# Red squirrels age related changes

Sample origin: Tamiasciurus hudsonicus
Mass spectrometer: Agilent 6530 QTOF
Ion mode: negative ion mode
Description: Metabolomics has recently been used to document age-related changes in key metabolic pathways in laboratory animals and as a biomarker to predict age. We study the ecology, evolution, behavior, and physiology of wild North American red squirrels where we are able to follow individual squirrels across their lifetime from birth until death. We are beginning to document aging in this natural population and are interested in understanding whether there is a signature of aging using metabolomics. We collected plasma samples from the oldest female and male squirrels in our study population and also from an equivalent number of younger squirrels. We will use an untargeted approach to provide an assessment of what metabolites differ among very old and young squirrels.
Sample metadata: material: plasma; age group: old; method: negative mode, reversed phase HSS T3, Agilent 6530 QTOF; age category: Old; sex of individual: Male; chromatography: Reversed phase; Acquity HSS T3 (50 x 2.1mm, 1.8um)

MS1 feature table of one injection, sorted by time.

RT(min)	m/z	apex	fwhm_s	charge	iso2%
21.62	378.255	1.7e3	9	-	-
21.63	555.426	6.6e3	4	1	-
21.63	579.280	2.5e3	5	-	-
21.63	441.287	2.1e3	7	1	-
21.64	381.263	5.3e3	4	-	-
21.64	335.221	3.2e3	10	1	-
21.64	502.272	4.8e3	4	1	40
21.64	580.287	3.9e3	4	1	-
21.65	494.290	5.7e3	4	-	-
21.65	174.955	5.7e3	30	-	-
21.65	484.306	2.1e3	4	-	-
21.66	623.380	2.5e3	3	1	-
21.66	136.892	1.8e3	30	-	-
21.67	369.233	3.7e3	4	-	-
21.68	475.292	6.2e3	4	1	-
21.68	391.277	2.1e3	10	-	-
21.69	431.280	9.6e3	7	1	-
21.69	271.228	6.6e3	4	-	-
21.70	313.236	3.6e3	3	-	-
21.70	413.288	1.7e3	5	-	-
21.71	828.539	6.2e3	3	1	20
21.71	620.275	4.3e3	4	1	38
21.71	698.291	3.7e3	4	1	-
21.71	634.247	3.6e3	4	1	18
21.71	648.263	2.7e3	4	1	-
21.72	333.205	6.3e3	4	-	-
21.72	359.223	2.8e3	4	-	-
21.72	323.222	2.1e3	6	1	-
21.73	407.278	5.2e3	9	-	-
21.74	535.328	1.1e4	4	1	12
21.74	525.301	4.6e3	4	1	41
21.74	409.262	5.1e3	3	1	-
21.74	223.170	3.6e3	4	1	-
21.74	248.961	1.9e3	28	-	-
21.75	475.272	6.2e3	3	1	-
21.75	389.211	2.3e3	7	2	-
21.75	541.337	1.9e3	4	1	-
21.75	378.262	1.9e3	7	-	-
21.77	538.316	7.2e3	6	1	-
21.77	380.251	3.8e3	8	-	-
21.77	401.231	1.7e3	3	-	-
21.77	515.302	1.7e3	5	-	-
21.78	477.253	8.4e3	5	1	-
21.78	465.315	4.9e3	7	1	-
21.78	299.223	3.1e3	4	1	-
21.79	381.251	3.0e3	3	-	-
21.79	526.313	1.7e3	3	-	-
21.79	553.409	4.6e3	5	1	-
21.79	393.267	3.1e3	14	1	-
21.80	427.265	3.3e3	3	-	-
21.80	437.289	3.2e3	4	1	-
21.80	298.157	2.1e3	14	-	-
21.81	469.318	5.4e3	4	1	-
21.81	269.210	2.7e3	5	-	-
21.82	446.230	6.5e3	3	-	-
21.82	288.620	3.6e3	31	2	-
21.82	436.202	2.6e3	3	-	-
21.82	269.212	2.4e3	5	-	-
21.82	514.221	1.8e3	3	-	-
21.82	279.231	1.7e3	4	-	-
21.82	793.435	1.7e3	8	-	-
21.83	623.381	6.9e3	4	1	13
21.83	586.315	5.6e3	3	-	-
21.83	757.491	3.7e3	3	1	-
21.83	936.689	3.3e3	2	-	-
21.83	396.220	3.2e3	7	2	-
21.83	657.367	3.1e3	3	1	-
21.83	478.167	2.6e3	4	1	-
21.83	577.407	2.3e3	4	1	-
21.83	283.231	2.1e3	5	-	-
21.83	593.371	1.7e3	4	-	-
21.84	297.153	1.1e4	25	-	-
21.84	450.267	1.0e4	3	-	-
21.84	579.424	8.6e3	3	1	-
21.84	318.070	7.2e3	3	-	-
21.84	333.219	5.1e3	4	1	55
21.84	335.145	5.0e3	3	-	-
21.84	550.315	4.8e3	3	-	-
21.84	355.205	4.4e3	3	-	-
21.84	489.313	3.9e3	3	1	-
21.84	359.221	3.8e3	3	-	-
21.84	387.218	3.4e3	3	-	-
21.84	329.125	3.0e3	4	-	-
21.84	257.129	3.0e3	3	-	-
21.84	551.308	2.7e3	3	-	-
21.84	320.068	2.6e3	3	-	-
21.84	373.216	2.1e3	3	-	-
21.84	403.136	2.1e3	4	-	-
21.84	299.097	1.0e4	3	1	-
21.84	245.176	9.2e3	3	1	-
21.84	421.328	6.9e3	2	1	-
21.84	399.347	4.4e3	3	1	-
21.84	784.476	3.9e3	3	1	-
21.84	253.217	3.7e3	3	-	-
21.84	836.545	2.8e3	3	1	21
21.84	215.032	2.2e3	9	-	-
21.84	380.168	1.7e3	3	-	-
21.85	814.557	1.1e4	4	1	18
21.85	365.229	7.5e3	4	1	-
21.85	854.555	6.1e3	3	1	-
